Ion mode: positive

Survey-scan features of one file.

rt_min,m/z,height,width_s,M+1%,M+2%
0.71,110.001,8.4e2,3,-,-
0.71,223.979,6.3e2,4,-,-
0.71,640.832,5.5e2,4,-,-
0.71,638.833,4.4e2,4,-,-
0.71,641.823,4.0e2,4,-,-
0.71,200.966,3.9e2,4,-,-
0.71,639.831,3.8e2,4,-,-
0.71,111.011,3.7e2,4,-,-
0.71,669.782,3.6e2,3,-,-
0.71,642.825,3.4e2,4,-,-
0.71,254.932,3.3e2,4,30,-
0.71,382.903,2.9e2,4,-,-
0.71,670.785,2.9e2,3,-,-
0.71,384.904,2.6e2,4,-,-
0.71,225.980,2.6e2,5,19,10
0.71,224.983,2.4e2,4,-,-
0.71,184.957,1.9e2,4,-,-
0.71,383.906,1.9e2,4,-,-
0.71,114.991,1.7e2,4,-,-
0.71,151.036,1.7e2,4,-,-
0.71,128.022,1.6e2,4,-,-
0.71,700.736,1.5e2,3,59,71
0.71,415.854,1.5e2,4,-,-
0.71,202.967,1.5e2,4,-,-
0.71,410.897,1.3e2,3,-,-
0.71,644.803,1.2e2,3,-,-
0.71,385.892,1.1e2,3,-,-
0.71,612.837,1.1e2,3,-,-
0.71,526.867,1.1e2,3,-,-
0.71,613.821,1.0e2,3,-,-
0.71,555.815,9.5e1,4,-,-
0.71,411.897,9.1e1,4,-,-
0.71,610.837,8.1e1,3,-,-
0.71,296.928,8.0e1,3,-,-
0.71,441.851,8.0e1,4,-,-
0.72,182.957,5.2e2,3,-,-
0.72,671.781,3.5e2,3,63,49
0.72,413.858,2.4e2,5,-,-
0.72,201.971,1.5e2,4,-,-
0.72,524.866,1.1e2,3,-,-
0.72,214.912,1.1e2,4,-,-
0.72,269.938,8.3e1,4,-,-
0.73,112.008,3.6e2,4,-,-
0.73,213.909,3.6e2,4,-,-
0.73,140.962,3.2e2,5,-,-
0.73,183.960,1.8e2,4,-,-
0.73,112.971,1.4e2,4,-,-
0.73,231.918,1.2e2,5,-,-
0.76,351.800,3.2e2,2,-,-
0.76,472.785,1.8e2,2,-,-
0.77,510.746,2.2e2,2,-,-
0.77,426.793,2.1e2,3,-,-
0.78,190.908,2.8e2,3,-,-
0.78,276.862,2.0e2,3,-,-
0.78,512.747,1.1e2,3,-,-
0.79,616.628,2.2e2,3,-,-
0.79,600.654,2.1e2,2,-,-
0.79,380.744,2.1e2,2,-,-
0.79,584.681,1.4e2,2,-,-
0.79,618.628,1.4e2,3,-,-
0.79,752.584,1.3e2,3,-,-
0.79,196.867,1.2e2,4,-,-
0.79,290.832,2.0e3,3,-,-
0.79,206.877,1.3e3,2,-,-
0.79,122.926,1.1e3,3,-,-
0.79,292.833,7.1e2,2,-,-
0.79,208.880,4.2e2,3,-,-
0.79,526.719,2.7e2,2,-,-
0.79,124.926,2.0e2,3,-,-
0.79,516.698,1.6e2,3,-,-
0.79,528.716,1.1e2,3,-,-
0.79,792.500,8.9e1,3,-,-
0.81,208.966,1.5e3,2,-,-
0.81,112.900,5.2e2,2,-,-
0.81,210.966,2.8e2,2,-,-
0.81,381.053,8.3e1,3,-,-
0.82,204.865,1.4e2,3,-,-
0.83,185.030,6.5e2,2,-,-
0.83,104.104,6.3e2,2,-,-
0.83,171.015,4.4e2,2,-,-
0.83,222.024,2.7e2,2,-,-
0.83,175.118,1.9e2,2,-,-
0.83,105.115,1.1e2,2,-,-
0.84,184.070,2.5e2,3,-,-
0.85,130.048,5.3e2,4,-,-
0.85,258.100,1.6e2,4,-,-
0.85,305.121,8.7e1,3,-,-
0.85,148.057,5.2e2,3,-,-
0.85,102.059,1.5e2,3,-,-
0.85,104.072,1.3e2,3,-,-
0.86,147.075,4.7e2,4,-,-
0.86,215.012,2.9e2,3,-,-
0.87,203.046,2.4e2,4,-,-
0.87,219.019,2.1e2,4,-,-
0.89,455.082,1.3e3,2,-,-
0.89,564.178,1.1e2,3,-,-
0.90,293.050,6.0e2,3,-,-
0.90,138.054,4.0e2,3,-,-
0.91,116.069,5.2e2,2,12,-
0.91,134.049,7.9e1,4,-,-
